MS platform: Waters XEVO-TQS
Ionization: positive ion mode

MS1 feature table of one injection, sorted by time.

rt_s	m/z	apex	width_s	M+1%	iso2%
709	1054.455	4.6e7	12	104	-
709	1053.760	4.5e7	11	105	-
710	1055.594	4.7e7	29	-	-
710	1054.898	4.6e7	9	-	-
711	792.082	6.9e7	37	74	-
711	793.854	5.7e7	45	-	-
711	791.893	5.5e7	24	72	-
712	791.956	6.2e7	26	93	-
712	792.525	5.2e7	21	-	-
712	1054.708	5.0e7	26	-	-
712	144.690	4.8e7	20	-	-
713	792.146	6.6e7	43	63	-
713	1055.784	5.6e7	25	-	-
713	791.829	5.4e7	15	119	-
713	891.200	4.4e7	5	-	-
713	1053.506	4.2e7	14	-	-
714	792.272	7.0e7	33	-	-
714	792.209	6.8e7	43	-	-
714	792.399	5.9e7	29	66	-
714	893.730	5.1e7	20	-	-
714	891.073	5.0e7	16	-	-
714	813.335	4.7e7	23	-	-
714	793.790	4.5e7	21	-	-
714	891.136	4.2e7	13	-	-
714	1054.329	4.2e7	13	-	-
715	792.019	6.3e7	27	-	-
715	145.006	4.4e7	24	-	-
718	902.459	5.0e7	23	-	-
718	821.558	4.5e7	4	-	-
718	911.251	4.3e7	10	-	-
718	911.188	4.3e7	5	-	-
720	818.016	5.7e7	43	80	-
720	813.209	5.7e7	35	-	-
720	818.079	5.7e7	40	-	-
720	818.269	5.4e7	43	-	-
720	813.272	5.2e7	34	-	-
720	813.146	5.1e7	25	-	-
720	812.956	5.0e7	25	-	-
720	817.890	4.7e7	23	-	-
721	144.879	4.9e7	22	-	-
721	899.612	4.4e7	5	-	-
722	894.552	4.9e7	11	-	-
722	758.811	4.7e7	19	-	-
722	891.010	4.7e7	11	-	-
723	1071.217	6.2e7	21	-	-
724	1076.657	4.3e7	5	-	-
724	920.802	4.3e7	8	-	-
724	920.612	4.2e7	8	-	-
724	1076.783	4.1e7	8	-	-
725	144.626	4.5e7	21	-	-
726	1054.835	4.2e7	7	-	-
729	848.061	4.7e7	8	-	-
730	332.740	4.2e7	8	-	-
730	794.866	4.1e7	12	-	-
733	873.805	4.3e7	12	-	-
738	873.679	5.9e7	37	-	-
739	795.245	4.7e7	9	-	-
741	847.745	4.8e7	22	-	-
742	818.459	5.0e7	34	-	-
745	869.251	6.9e7	43	-	-
748	892.654	8.1e7	14	165	-
748	890.757	8.0e7	9	160	-
748	909.163	7.9e7	15	-	-
748	909.290	7.9e7	10	-	-
748	908.974	7.8e7	11	-	-
748	909.100	7.6e7	15	-	-
748	910.871	7.3e7	11	108	-
748	909.353	7.2e7	7	-	-
748	869.124	7.1e7	52	-	-
749	799.167	8.2e7	9	-	-
749	799.230	8.1e7	16	-	-
749	799.040	7.7e7	11	-	-
749	799.104	7.5e7	13	-	-
749	909.227	7.3e7	15	-	-
749	911.441	7.1e7	15	-	-
751	868.112	8.0e7	12	-	-
751	868.302	7.3e7	12	-	-
754	817.826	7.9e7	4	159	-
760	147.220	2.2e7	19	-	-
761	144.879	6.6e7	20	-	-
761	145.006	6.4e7	21	-	-
761	144.690	6.4e7	21	-	-
761	145.069	6.2e7	21	-	-
761	145.196	5.8e7	21	-	-
761	144.500	5.7e7	21	-	-
761	145.259	3.6e7	20	-	-
761	146.777	3.4e7	19	-	-
761	146.903	3.3e7	17	-	-
761	146.840	3.0e7	20	-	-
761	147.156	2.8e7	19	-	-
761	146.714	2.8e7	19	-	-
761	146.650	2.8e7	20	-	-
761	146.524	2.8e7	17	-	-
761	145.322	2.5e7	17	-	-
762	144.436	5.0e7	21	-	-
762	196.494	3.6e7	10	-	-
762	144.373	3.1e7	15	-	-
762	271.575	1.8e7	14	-	-
764	144.816	6.6e7	22	-	-
764	144.943	6.5e7	20	-	-
764	144.753	6.0e7	22	-	-
764	145.132	5.9e7	20	-	-
764	144.626	5.7e7	22	-	-
764	144.563	5.4e7	21	-	-
764	197.000	4.6e7	12	-	-
764	196.936	4.6e7	11	-	-
764	196.747	4.4e7	11	-	-
764	196.810	4.2e7	12	-	-
764	197.063	4.2e7	11	-	-
764	196.683	4.0e7	12	-	-
764	197.126	4.0e7	11	-	-
764	197.189	3.6e7	12	-	-
764	147.030	3.3e7	20	-	-
764	146.967	3.2e7	19	-	-
764	90.608	3.2e7	15	-	-
764	197.253	2.9e7	10	-	-
764	146.587	2.9e7	19	-	-
764	196.430	2.7e7	11	-	-
764	200.795	2.2e7	14	-	-
764	146.397	2.1e7	15	-	-
764	271.638	2.0e7	14	-	-
764	156.455	1.9e7	15	-	-
764	159.933	1.8e7	11	-	-
764	272.018	1.8e7	13	-	-
764	201.174	1.5e7	12	-	-
765	90.039	8.2e7	12	-	-
765	90.229	8.2e7	13	-	-
765	156.265	7.6e7	11	-	-
765	142.286	5.9e7	14	-	-
765	88.521	5.1e7	12	-	-
765	88.647	5.0e7	11	-	-
765	97.819	4.9e7	14	-	-
765	88.458	4.8e7	13	-	-
765	88.774	4.8e7	11	-	-
765	156.328	4.3e7	11	-	-
765	98.199	4.0e7	14	-	-
765	138.807	4.0e7	14	-	-
765	97.629	3.9e7	15	-	-
765	196.620	3.9e7	11	-	-
765	97.566	3.8e7	13	-	-
765	138.997	3.7e7	14	-	-
765	139.060	3.7e7	15	-	-
765	110.280	3.4e7	12	-	-
765	97.440	3.3e7	12	-	-
765	97.503	3.3e7	13	-	-
765	139.123	3.1e7	14	-	-
765	139.187	3.1e7	14	-	-
765	98.262	3.1e7	13	-	-
765	138.617	3.1e7	15	-	-
765	109.584	3.1e7	13	-	-
765	156.391	2.7e7	11	-	-
765	111.482	2.7e7	16	-	-
765	157.024	2.7e7	12	-	-
765	301.873	2.6e7	9	-	-
765	156.708	2.6e7	13	-	-
765	301.557	2.6e7	10	-	-
765	156.961	2.5e7	14	-	-
765	301.999	2.5e7	9	-	-
765	301.620	2.5e7	10	-	-
765	301.493	2.5e7	10	-	-
765	90.798	2.4e7	12	-	-
765	301.936	2.2e7	10	-	-
765	146.461	2.2e7	17	-	-
765	142.665	2.1e7	13	-	-
765	200.921	2.1e7	13	-	-
765	301.367	2.1e7	9	-	-
765	156.581	2.1e7	13	-	-
765	139.313	2.1e7	12	-	-
765	157.214	2.0e7	12	-	-
765	143.108	2.0e7	14	-	-
765	200.858	1.9e7	14	-	-
765	200.732	1.9e7	14	-	-
765	271.828	1.9e7	14	-	-
765	302.063	1.8e7	7	-	-
765	301.304	1.8e7	8	-	-
765	159.554	1.8e7	11	-	-
765	271.448	1.8e7	12	-	-
765	271.511	1.7e7	14	-	-
765	200.605	1.6e7	14	-	-
765	143.235	1.6e7	12	-	-
765	285.617	1.5e7	10	-	-
766	182.641	8.0e7	14	-	-
766	138.238	8.0e7	15	-	-
766	287.641	7.2e7	11	-	-
766	287.704	7.0e7	11	-	-
766	183.211	6.9e7	13	-	-
766	287.767	6.8e7	10	-	-
766	172.837	6.5e7	9	-	-
766	172.584	5.7e7	10	-	-
766	109.964	5.1e7	14	-	-
766	88.837	5.0e7	11	-	-
766	196.873	4.8e7	11	-	-
766	88.584	4.8e7	11	-	-
766	183.274	4.6e7	13	-	-
766	111.672	4.4e7	15	-	-
766	110.153	4.4e7	13	-	-
766	111.988	4.4e7	15	-	-
766	111.798	4.3e7	20	-	-
766	111.735	4.3e7	17	-	-
766	110.027	4.3e7	14	-	-
766	173.217	4.2e7	11	-	-
766	112.051	4.2e7	16	-	-
766	109.900	4.2e7	15	-	-
766	88.331	4.0e7	11	-	-
766	109.711	3.9e7	13	-	-
766	88.268	3.8e7	10	-	-
766	110.217	3.8e7	12	-	-
766	196.557	3.7e7	11	-	-
766	138.554	3.7e7	13	-	-
766	88.141	3.7e7	11	-	-
766	109.647	3.6e7	13	-	-
766	138.934	3.5e7	15	-	-
766	138.744	3.4e7	14	-	-
766	138.870	3.4e7	14	-	-
766	111.545	3.4e7	15	-	-
766	88.078	3.2e7	11	-	-
766	138.681	3.2e7	16	-	-
766	112.241	2.9e7	15	-	-
766	138.491	2.9e7	13	-	-
766	109.521	2.8e7	13	-	-
766	172.331	2.8e7	11	-	-
766	183.337	2.6e7	13	-	-
766	109.458	2.6e7	11	-	-
766	301.746	2.6e7	10	-	-
766	139.250	2.6e7	12	-	-
766	301.683	2.5e7	10	-	-
766	301.430	2.5e7	8	-	-
766	301.810	2.5e7	10	-	-
766	138.427	2.5e7	15	-	-
766	142.855	2.2e7	13	-	-
766	159.744	2.1e7	11	-	-
766	143.171	2.1e7	12	-	-
766	142.602	2.1e7	14	-	-
766	174.735	2.1e7	4	-	-
766	174.924	2.0e7	5	-	-
766	200.668	2.0e7	12	-	-
766	142.412	1.9e7	12	-	-
766	142.476	1.9e7	11	-	-
766	96.997	1.9e7	12	-	-
766	271.764	1.8e7	15	-	-
766	183.970	1.8e7	10	-	-
766	114.771	1.7e7	10	-	-
766	184.033	1.7e7	9	-	-
766	159.807	1.7e7	13	-	-
766	152.976	1.5e7	14	-	-
766	159.427	1.4e7	9	-	-
767	114.328	7.6e7	12	-	-
767	287.894	7.2e7	10	-	-
767	182.515	7.1e7	13	-	-
767	172.964	6.5e7	10	-	-
767	172.711	6.5e7	9	-	-
767	287.514	6.4e7	11	-	-
767	182.451	6.3e7	13	-	-
767	172.900	6.2e7	10	-	-
767	173.027	6.2e7	10	-	-
767	173.090	6.1e7	10	-	-
767	172.774	5.9e7	11	-	-
767	288.020	5.9e7	11	-	-
767	173.153	5.7e7	9	-	-
767	172.647	5.6e7	9	-	-
767	172.521	5.2e7	9	-	-
767	287.325	5.2e7	11	-	-
767	172.458	5.1e7	9	-	-
767	182.388	5.0e7	14	-	-
767	138.301	4.9e7	14	-	-
767	199.846	4.2e7	9	-	-
767	200.036	4.2e7	9	-	-
767	172.394	4.2e7	10	-	-
767	112.114	4.1e7	14	-	-
767	109.837	4.1e7	13	-	-
767	111.608	4.0e7	16	-	-
767	199.973	3.9e7	9	-	-
767	199.719	3.8e7	9	-	-
767	199.909	3.7e7	9	-	-
767	199.656	3.7e7	9	-	-
767	200.099	3.5e7	9	-	-
767	199.530	3.4e7	8	-	-
767	109.774	3.4e7	14	-	-
767	199.593	3.4e7	9	-	-
767	200.162	3.3e7	9	-	-
767	172.015	3.2e7	25	-	-
767	138.364	3.2e7	14	-	-
767	200.226	2.9e7	9	-	-
767	156.897	2.6e7	14	-	-
767	173.280	2.4e7	10	-	-
767	199.403	2.4e7	7	-	-
767	157.087	2.4e7	12	-	-
767	287.198	2.4e7	10	-	-
767	156.644	2.4e7	13	-	-
767	142.918	2.3e7	13	-	-
767	112.304	2.3e7	12	-	-
767	157.150	2.1e7	14	-	-
767	96.744	2.0e7	10	-	-
767	110.406	2.0e7	13	-	-
767	115.783	2.0e7	11	-	-
767	126.789	2.0e7	16	-	-
767	182.325	2.0e7	12	-	-
767	160.060	1.9e7	9	-	-
767	299.786	1.9e7	10	-	-
767	114.897	1.9e7	9	-	-
767	116.099	1.9e7	12	-	-
767	115.024	1.9e7	11	-	-
767	299.659	1.9e7	9	-	-
767	116.162	1.8e7	10	-	-
767	96.870	1.8e7	9	-	-
767	115.593	1.8e7	12	-	-
767	159.617	1.8e7	13	-	-
767	159.870	1.7e7	12	-	-
767	159.997	1.7e7	13	-	-
767	114.961	1.7e7	9	-	-
767	175.051	1.7e7	4	-	-
767	153.102	1.6e7	8	-	-
767	152.659	1.6e7	9	-	-
767	114.581	1.6e7	9	-	-
767	152.786	1.5e7	13	-	-
768	90.166	8.2e7	13	-	-
768	183.147	8.1e7	13	-	-
768	137.415	7.0e7	16	-	-
768	90.292	6.1e7	15	-	-
768	287.957	6.1e7	11	-	-
768	287.451	5.8e7	11	-	-
768	110.090	5.2e7	13	-	-
768	88.711	5.0e7	12	-	-
768	287.261	4.6e7	11	-	-
768	90.355	4.6e7	15	-	-
768	111.861	4.3e7	14	-	-
768	111.925	4.2e7	14	-	-
768	199.783	4.1e7	10	-	-
768	88.394	4.1e7	11	-	-
768	112.178	3.9e7	12	-	-
768	142.349	3.7e7	12	-	-
768	88.205	3.5e7	11	-	-
768	88.015	3.4e7	9	-	-
768	171.952	3.1e7	24	-	-
768	90.672	3.1e7	15	-	-
768	171.888	2.9e7	24	-	-
768	137.352	2.9e7	15	-	-
768	172.204	2.9e7	21	-	-
768	171.635	2.9e7	24	-	-
768	90.735	2.9e7	15	-	-
768	90.482	2.9e7	15	-	-
768	171.762	2.9e7	26	-	-
768	199.466	2.9e7	8	-	-
768	172.078	2.8e7	23	-	-
768	111.419	2.7e7	12	-	-
768	172.141	2.7e7	25	-	-
768	156.834	2.7e7	13	-	-
768	142.982	2.5e7	13	-	-
768	171.509	2.4e7	25	-	-
768	87.952	2.4e7	10	-	-
768	156.518	2.3e7	12	-	-
768	156.771	2.1e7	13	-	-
768	142.792	2.1e7	13	-	-
768	115.909	2.1e7	11	-	-
768	171.445	2.0e7	23	-	-
768	96.807	2.0e7	10	-	-
768	97.060	2.0e7	12	-	-
768	115.973	2.0e7	12	-	-
768	142.729	2.0e7	14	-	-
768	258.481	1.9e7	7	-	-
768	114.834	1.9e7	12	-	-
768	258.798	1.8e7	10	-	-
768	288.273	1.8e7	8	-	-
768	172.268	1.8e7	15	-	-
768	299.722	1.8e7	11	-	-
768	142.539	1.8e7	12	-	-
768	143.045	1.8e7	15	-	-
768	154.304	1.8e7	8	-	-
768	299.849	1.8e7	8	-	-
768	200.985	1.8e7	15	-	-
768	258.861	1.8e7	10	-	-
768	152.912	1.7e7	10	-	-
768	126.915	1.7e7	14	-	-
768	96.934	1.7e7	11	-	-
768	97.123	1.7e7	10	-	-
768	152.849	1.7e7	14	-	-
768	140.768	1.7e7	10	-	-
768	299.596	1.7e7	9	-	-
768	183.843	1.7e7	11	-	-
768	258.987	1.6e7	9	-	-
768	183.906	1.6e7	7	-	-
768	299.975	1.6e7	10	-	-
768	96.554	1.6e7	9	-	-
768	96.617	1.5e7	13	-	-
768	153.039	1.5e7	11	-	-
769	182.578	8.0e7	13	-	-
769	287.831	6.7e7	11	-	-
769	141.337	6.5e7	13	-	-
769	287.578	6.4e7	10	-	-
769	287.388	5.5e7	11	-	-
769	288.084	4.8e7	11	-	-
769	288.147	3.6e7	10	-	-
769	113.316	3.3e7	11	-	-
769	171.698	2.8e7	27	-	-
769	171.572	2.6e7	25	-	-
769	114.391	2.6e7	10	-	-
769	111.355	2.5e7	16	-	-
769	288.210	2.2e7	10	-	-
769	115.846	2.0e7	10	-	-
769	183.400	2.0e7	12	-	-
